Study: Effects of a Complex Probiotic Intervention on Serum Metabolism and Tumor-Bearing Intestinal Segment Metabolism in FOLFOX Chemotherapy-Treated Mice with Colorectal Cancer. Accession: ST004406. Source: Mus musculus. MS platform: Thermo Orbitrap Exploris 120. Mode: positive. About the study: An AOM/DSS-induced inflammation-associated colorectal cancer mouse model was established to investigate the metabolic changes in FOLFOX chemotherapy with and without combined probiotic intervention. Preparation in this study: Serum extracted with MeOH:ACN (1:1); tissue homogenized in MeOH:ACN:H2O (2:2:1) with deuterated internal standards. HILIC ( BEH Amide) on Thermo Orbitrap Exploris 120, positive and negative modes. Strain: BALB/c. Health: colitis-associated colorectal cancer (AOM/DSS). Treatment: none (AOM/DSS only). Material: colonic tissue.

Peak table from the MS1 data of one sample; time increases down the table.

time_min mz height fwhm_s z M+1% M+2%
2.49 144.138 1.6e5 21 - - -
2.49 314.181 1.6e5 3 - - -
2.49 185.128 1.5e5 18 - - -
2.49 256.097 1.4e5 3 - - -
2.49 282.027 1.4e5 3 - - -
2.49 359.265 1.3e5 3 - - -
2.49 304.985 1.3e5 3 - - -
2.49 92.071 1.2e5 17 - - -
2.49 316.259 1.2e5 3 - - -
2.49 157.133 9.9e4 30 - - -
2.50 146.165 1.6e6 17 1 8 -
2.50 72.081 1.4e6 31 - - -
2.50 84.081 9.1e5 16 - - -
2.50 102.091 8.2e5 16 - - -
2.50 89.107 8.2e5 23 - - -
2.50 248.077 7.1e5 4 - - -
2.50 270.058 5.3e5 4 - - -
2.50 103.054 3.3e5 3 - - -
2.50 286.035 3.0e5 4 - - -
2.50 226.024 2.8e5 3 - - -
2.50 264.054 2.8e5 4 - - -
2.50 245.059 2.6e5 5 - - -
2.50 150.006 2.3e5 7 - - -
2.50 149.060 2.2e5 3 - - -
2.50 366.089 2.0e5 3 - - -
2.50 369.112 2.0e5 3 - - -
2.50 156.113 1.9e5 9 - - -
2.50 273.033 1.9e5 3 - - -
2.50 289.103 1.7e5 5 - - -
2.50 159.113 1.6e5 18 - - -
2.50 206.045 1.6e5 8 - - -
2.50 200.128 1.6e5 15 - - -
2.50 103.123 1.6e5 7 - - -
2.50 131.049 1.4e5 4 - - -
2.50 198.124 1.3e5 34 - - -
2.50 302.010 1.2e5 3 - - -
2.50 145.133 1.1e5 33 - - -
2.50 142.086 1.0e5 17 - - -
2.51 188.176 1.6e6 34 1 10 -
2.51 85.076 7.5e5 12 - - -
2.51 555.292 5.0e5 3 - - -
2.51 170.129 3.4e5 13 - - -
2.51 134.032 3.1e5 8 - - -
2.51 156.077 2.8e5 24 - - -
2.51 407.032 2.6e5 4 - - -
2.51 192.102 2.4e5 5 - - -
2.51 391.058 2.2e5 3 - - -
2.51 328.063 1.6e5 3 - - -
2.51 567.190 1.6e5 3 - - -
2.51 326.207 1.5e5 5 - - -
2.51 344.036 1.4e5 4 - - -
2.51 130.122 1.2e5 17 - - -
2.52 158.117 1.3e6 3 - - -
2.52 231.091 5.8e5 8 - - -
2.52 228.026 2.6e5 8 - - -
2.52 215.139 2.3e5 5 - - -
2.52 206.063 2.3e5 7 - - -
2.52 192.123 2.1e5 33 - - -
2.52 359.229 1.8e5 5 - - -
2.52 311.207 1.5e5 8 - - -
2.52 154.134 1.4e5 13 - - -
2.52 375.098 1.4e5 4 - - -
2.52 197.140 1.3e5 6 - - -
2.52 263.097 1.1e5 6 - - -
2.52 372.199 1.0e5 3 - - -
2.52 200.176 1.0e5 35 - - -
2.53 254.136 1.5e6 3 - - -
2.53 173.081 1.0e6 3 - - -
2.53 85.028 6.4e5 3 - - -
2.53 332.101 6.0e5 2 - - -
2.53 316.127 5.9e5 3 - - -
2.53 85.030 5.6e5 3 - - -
2.53 342.169 5.4e5 3 - - -
2.53 270.110 5.3e5 3 1 29 -
2.53 176.066 4.5e5 4 - - -
2.53 337.140 4.0e5 3 - - -
2.53 444.317 3.5e5 3 - - -
2.53 71.049 3.3e5 2 - - -
2.53 345.187 3.2e5 3 - - -
2.53 293.078 2.9e5 4 - - -
2.53 225.207 2.7e5 33 - - -
2.53 326.193 2.7e5 3 - - -
2.53 302.064 2.7e5 6 - - -
2.53 286.089 2.5e5 6 - - -
2.53 258.093 2.5e5 4 - - -
2.53 335.128 2.4e5 3 - - -
2.53 247.140 2.3e5 3 - - -
2.53 244.000 2.3e5 5 - - -
2.53 314.207 2.2e5 4 - - -
2.53 271.097 2.2e5 3 - - -
2.53 126.990 1.9e5 12 - - -
2.53 272.099 1.6e5 5 - - -
2.53 252.048 1.6e5 5 - - -
2.53 703.574 1.5e5 6 - - -
2.53 269.122 1.4e5 3 - - -
2.53 259.165 1.3e5 3 - - -
2.53 192.040 1.3e5 3 - - -
2.53 258.054 1.3e5 19 - - -
2.53 420.090 1.2e5 5 - - -
2.53 123.040 1.2e5 6 - - -
2.53 260.135 1.0e5 3 - - -
2.53 392.125 1.0e5 3 - - -
2.54 223.108 1.2e6 3 1 14 -
2.54 274.212 1.1e6 5 1 13 -
2.54 304.044 9.2e5 6 1 10 -
2.54 255.119 8.9e5 5 - - -
2.54 320.127 8.2e5 2 - - -
2.54 264.126 7.6e5 3 - - -
2.54 198.974 7.4e5 3 - - -
2.54 290.196 7.4e5 3 - - -
2.54 236.074 6.5e5 5 - - -
2.54 214.092 5.6e5 5 - - -
2.54 214.948 5.3e5 3 - - -
2.54 188.070 4.7e5 3 - - -
2.54 266.088 3.5e5 7 - - -
2.54 133.099 3.3e5 3 - - -
2.54 298.097 3.0e5 14 - - -
2.54 191.081 2.7e5 7 - - -
2.54 300.191 2.7e5 4 - - -
2.54 173.128 2.7e5 4 - - -
2.54 252.101 2.4e5 3 - - -
2.54 225.123 2.4e5 6 - - -
2.54 230.070 2.4e5 3 - - -
2.54 248.043 2.3e5 4 - - -
2.54 230.922 1.8e5 3 - - -
2.54 760.583 1.7e5 5 - - -
2.54 540.447 1.7e5 17 - - -
2.54 275.010 1.6e5 3 - - -
2.54 258.137 1.4e5 3 - - -
2.54 227.102 1.4e5 6 - - -
2.54 341.193 1.4e5 4 - - -
2.54 228.196 1.4e5 7 - - -
2.54 239.093 1.3e5 4 - - -
2.54 162.055 1.3e5 7 - - -
2.54 299.926 1.2e5 3 - - -
2.54 129.138 1.1e5 16 - - -
2.54 217.111 1.1e5 3 - - -
2.54 233.087 1.1e5 3 - - -
2.54 147.076 1.1e5 34 - - -
2.54 408.099 1.1e5 4 - - -
2.55 207.080 1.0e6 3 - - -
2.55 74.071 9.8e5 13 - - -
2.55 229.155 8.8e5 5 - - -
2.55 288.070 4.1e5 20 - - -
2.55 203.150 4.0e5 7 - - -
2.55 430.265 2.9e5 3 - - -
2.55 373.255 2.2e5 4 - - -
2.55 296.053 1.4e5 3 - - -
2.55 305.028 1.4e5 6 - - -
2.55 227.042 1.4e5 7 - - -
2.55 167.055 1.3e5 18 - - -
2.55 288.253 1.1e5 16 - - -
2.55 157.097 1.0e5 35 - - -
2.55 259.104 9.9e4 5 - - -
2.56 125.107 1.0e6 5 - - -
2.56 159.028 2.8e5 6 - - -
2.56 230.138 2.2e5 7 - - -
2.56 117.102 1.7e5 10 - - -
2.58 117.048 8.9e5 3 - - -
2.58 288.203 2.8e5 3 - - -
2.59 144.102 1.5e6 3 - - -
2.59 247.176 1.4e6 3 - - -
2.59 119.084 1.1e6 3 - - -
2.59 302.111 9.3e5 4 1 19 -
2.59 292.198 7.0e5 2 - - -
2.59 318.086 4.6e5 3 - - -
2.59 141.071 4.2e5 3 - - -
2.59 130.086 3.6e5 4 - - -
2.59 340.067 2.2e5 3 - - -
2.59 324.092 2.1e5 3 - - -
2.59 298.057 1.5e5 3 - - -
2.60 200.077 1.2e6 3 - - -
2.60 216.054 9.7e5 3 - - -
2.60 165.098 2.9e5 3 - - -
2.61 230.242 1.2e6 3 - - -
2.61 247.201 3.7e5 3 - - -
2.61 222.183 3.0e5 3 - - -
2.62 147.117 2.8e5 10 - - -
2.62 245.180 2.1e5 5 - - -
2.62 584.472 2.0e5 5 - - -
2.62 423.287 1.7e5 6 - - -
2.62 103.619 1.7e5 5 - - -
2.62 104.598 1.4e5 5 - - -
2.63 243.183 6.4e5 3 - - -
2.63 353.087 1.3e5 10 - - -
2.63 226.159 1.0e5 12 - - -
2.64 205.044 1.4e6 3 - - -
2.64 221.018 1.1e6 3 - - -
2.64 394.114 4.5e5 3 - - -
2.64 378.137 2.8e5 3 - - -
2.64 232.103 2.6e5 3 - - -
2.64 427.023 2.5e5 3 - - -
2.64 184.059 2.1e5 3 - - -
2.64 227.026 2.0e5 3 - - -
2.64 243.000 1.9e5 3 - - -
2.64 209.052 1.9e5 13 - - -
2.64 307.122 1.8e5 5 - - -
2.64 325.031 1.5e5 3 - - -
2.64 460.045 1.2e5 3 - - -
2.64 256.121 1.1e5 3 - - -
2.64 363.971 1.1e5 4 - - -
2.64 512.416 1.0e5 5 - - -
2.65 104.098 8.3e5 5 - - -
2.65 166.036 2.3e5 4 - - -
2.65 223.084 2.2e5 10 - - -
2.65 347.997 1.6e5 5 - - -
2.65 334.052 1.6e5 12 - - -
2.65 309.053 1.4e5 4 - - -
2.65 243.984 1.4e5 3 - - -
2.65 280.075 1.3e5 10 - - -
2.65 337.027 1.2e5 11 - - -
2.65 236.124 1.1e5 4 - - -
2.67 397.271 2.0e5 5 - - -
2.67 318.077 1.9e5 8 - - -
2.67 225.029 1.7e5 10 - - -
2.67 202.056 1.1e5 3 - - -
2.68 148.114 1.0e6 12 - - -
2.68 294.145 3.2e5 3 - - -
2.68 328.152 3.1e5 3 - - -
2.68 237.090 2.9e5 3 - - -
2.69 124.024 1.8e6 26 - - -
2.69 179.005 1.0e6 3 - - -
2.69 260.197 4.5e5 4 1 19 -
2.69 166.055 3.1e5 7 - - -
2.69 399.272 1.6e5 5 - - -
2.69 116.107 1.4e5 6 - - -
2.69 291.070 9.8e4 8 - - -
2.70 168.025 7.5e5 48 1 16 -
2.70 247.111 4.0e5 3 - - -
2.71 86.096 1.8e6 8 - - -
2.71 199.101 3.7e5 8 - - -
2.71 239.103 2.7e5 3 - - -
2.71 141.983 1.6e5 30 - - -
2.71 159.113 1.5e5 14 - - -
2.71 178.071 9.8e4 17 - - -
2.72 133.032 1.7e6 5 1 5 -
2.72 184.003 8.5e5 47 - - -
2.72 99.092 7.4e5 6 - - -
2.72 175.001 6.2e5 7 - - -
2.72 230.139 6.2e5 3 - - -
2.72 84.081 6.0e5 6 - - -
2.72 117.048 5.7e5 10 - - -
2.72 158.067 2.9e5 8 - - -
2.72 182.075 2.8e5 8 - - -
2.72 322.990 2.5e5 7 - - -
2.72 85.028 2.0e5 3 - - -
2.72 155.067 1.6e5 9 - - -
2.72 180.049 1.3e5 5 - - -
2.72 196.023 1.3e5 6 - - -
2.73 240.120 1.2e6 3 - - -
2.73 254.031 9.5e5 3 1 14 13
2.73 232.049 9.4e5 3 1 16 16
2.73 104.053 6.7e5 4 - - -
2.73 362.086 5.1e5 3 - - -
2.73 270.006 3.3e5 3 - - -
2.73 248.026 2.7e5 3 - - -
2.73 257.005 2.7e5 3 - - -
2.73 194.022 2.3e5 3 - - -
2.73 229.032 2.3e5 3 - - -
2.73 345.250 2.2e5 3 - - -
2.73 235.023 2.0e5 3 - - -
2.73 352.009 1.9e5 3 - - -
2.73 336.034 1.7e5 3 - - -
2.73 185.021 1.6e5 12 - - -
2.73 412.019 1.5e5 3 - - -
2.73 354.984 1.5e5 3 - - -
2.73 272.017 1.3e5 20 - - -
2.73 285.982 1.2e5 3 - - -
2.73 313.055 1.0e5 3 - - -
2.73 329.033 1.0e5 3 - - -
2.75 158.012 1.1e6 18 - - -
2.75 159.065 7.5e5 3 - - -
2.75 256.094 5.7e5 6 - - -
2.75 282.142 4.9e5 4 - - -
2.75 85.028 4.5e5 3 - - -
2.75 206.077 2.8e5 11 - - -
2.75 265.052 2.8e5 11 - - -
2.75 154.134 2.4e5 9 - - -
2.75 298.116 2.3e5 3 - - -
2.75 300.129 2.3e5 3 - - -
2.75 222.055 2.2e5 3 - - -
2.75 286.108 2.2e5 3 - - -
2.75 263.061 2.0e5 4 - - -
2.75 239.019 1.8e5 7 - - -
2.75 97.991 1.4e5 14 - - -
2.75 160.045 1.4e5 8 - - -
2.75 284.046 1.3e5 5 - - -
2.75 272.982 1.3e5 3 - - -
2.75 144.927 1.2e5 7 - - -
2.75 360.956 1.1e5 6 - - -
2.75 265.956 1.0e5 6 - - -
2.75 279.038 1.0e5 5 - - -
2.76 175.108 1.6e6 3 - - -
2.76 173.071 1.1e6 6 1 11 -
2.76 199.999 9.2e5 41 1 8 -
2.76 190.097 4.8e5 8 - - -
2.76 247.004 4.7e5 7 - - -
2.76 161.071 4.4e5 6 - - -
2.76 282.013 4.0e5 8 1 14 -
2.76 297.991 3.5e5 8 - - -
2.76 262.981 3.1e5 8 - - -
2.76 143.035 2.9e5 11 - - -
2.76 307.062 2.8e5 9 1 34 24
2.76 141.113 2.7e5 7 - - -
2.76 223.042 2.7e5 8 - - -
2.76 197.992 2.4e5 7 - - -
2.76 281.030 2.3e5 12 - - -
2.76 257.098 2.2e5 3 - - -
2.76 142.976 1.9e5 36 - - -
2.76 123.040 1.7e5 9 - - -
2.76 338.966 1.7e5 7 - - -
2.76 323.040 1.7e5 12 - - -
2.76 278.954 1.6e5 8 - - -
2.76 139.018 1.6e5 13 - - -
2.76 170.023 1.3e5 46 - - -
2.76 245.150 1.3e5 4 - - -
2.76 306.028 1.3e5 7 - - -
2.76 344.981 1.2e5 12 - - -
2.76 272.099 1.2e5 13 - - -
2.76 102.055 1.2e5 5 - - -
2.76 404.992 1.2e5 7 - - -
2.76 210.089 1.1e5 4 - - -
2.77 89.034 1.8e6 9 - - -
2.77 199.001 1.7e6 21 1 7 43
2.77 189.123 1.2e6 3 - - -
2.77 200.023 9.3e5 8 1 11 -
2.77 98.975 5.2e5 10 - - -
2.77 125.025 4.1e5 9 - - -
2.77 159.028 4.0e5 6 - - -
2.77 163.050 3.1e5 10 - - -
2.77 88.087 3.0e5 13 - - -
2.77 240.003 2.9e5 7 - - -
2.77 158.972 2.9e5 10 - - -
2.77 157.083 2.6e5 8 - - -
2.77 206.027 2.5e5 8 - - -
2.77 171.113 2.3e5 7 - - -
2.77 112.062 2.2e5 8 - - -
2.77 182.066 2.2e5 8 - - -
2.77 222.005 2.1e5 8 - - -
2.77 157.975 2.1e5 18 - - -
2.77 148.060 2.0e5 15 - - -
2.77 143.995 1.8e5 13 - - -
2.77 196.952 1.5e5 8 - - -
2.77 153.088 1.3e5 12 - - -
2.77 241.050 1.2e5 11 - - -
2.77 208.180 1.1e5 6 - - -
2.78 74.096 1.6e6 17 1 5 -
2.78 136.062 1.6e6 9 1 5 -
2.78 137.046 1.3e6 9 1 6 -
2.78 84.081 1.0e6 11 - - -
2.78 184.045 9.8e5 10 1 12 13
2.78 117.102 4.4e5 7 - - -
2.78 89.071 4.4e5 10 - - -
2.78 111.055 3.9e5 12 - - -
2.78 138.041 3.1e5 10 - - -
2.78 99.055 2.2e5 12 - - -
2.78 144.982 1.8e5 15 - - -
2.78 158.996 1.4e5 17 - - -
2.78 156.113 1.4e5 14 - - -
2.78 113.046 1.2e5 6 - - -
2.78 198.124 1.2e5 13 - - -
2.78 155.129 1.2e5 17 - - -
2.78 198.044 1.1e5 8 - - -
2.78 216.134 1.1e5 13 - - -
2.78 130.122 1.0e5 6 - - -
2.78 128.143 9.8e4 15 - - -
2.79 139.050 1.6e6 3 - - -
2.79 112.050 1.4e6 12 - - -
2.79 99.092 1.1e6 12 - - -
2.79 89.107 9.6e5 12 - - -
2.79 125.107 8.1e5 9 1 9 -
2.79 169.986 6.8e5 3 - - -
2.79 97.076 5.4e5 16 - - -
2.79 116.082 5.4e5 6 - - -
2.79 101.071 3.5e5 10 - - -
2.79 74.060 2.1e5 15 - - -
2.79 115.086 1.8e5 11 - - -
2.79 170.129 1.5e5 16 - - -
2.79 359.240 1.4e5 5 - - -
2.79 92.070 1.3e5 3 - - -
2.79 71.060 1.2e5 8 - - -
2.79 145.097 1.2e5 10 - - -
2.79 88.050 1.0e5 6 - - -
2.80 205.118 1.8e6 5 1 10 -
2.80 230.044 1.4e6 9 1 15 17
2.80 246.022 1.2e6 9 - - -
2.80 147.113 8.7e5 8 - - -
2.80 202.118 7.9e5 9 - - -
2.80 246.133 7.3e5 3 - - -
2.80 122.081 7.1e5 14 - - -
2.80 156.077 5.6e5 4 - - -
2.80 163.978 5.5e5 8 - - -
2.80 168.090 5.3e5 3 - - -
2.80 303.145 5.3e5 7 1 24 -
2.80 148.097 4.0e5 3 - - -
2.80 331.234 3.3e5 9 - - -
2.80 152.070 3.1e5 16 - - -
2.80 184.073 2.8e5 6 - - -
2.80 315.034 2.5e5 7 - - -
2.80 157.097 2.0e5 5 - - -
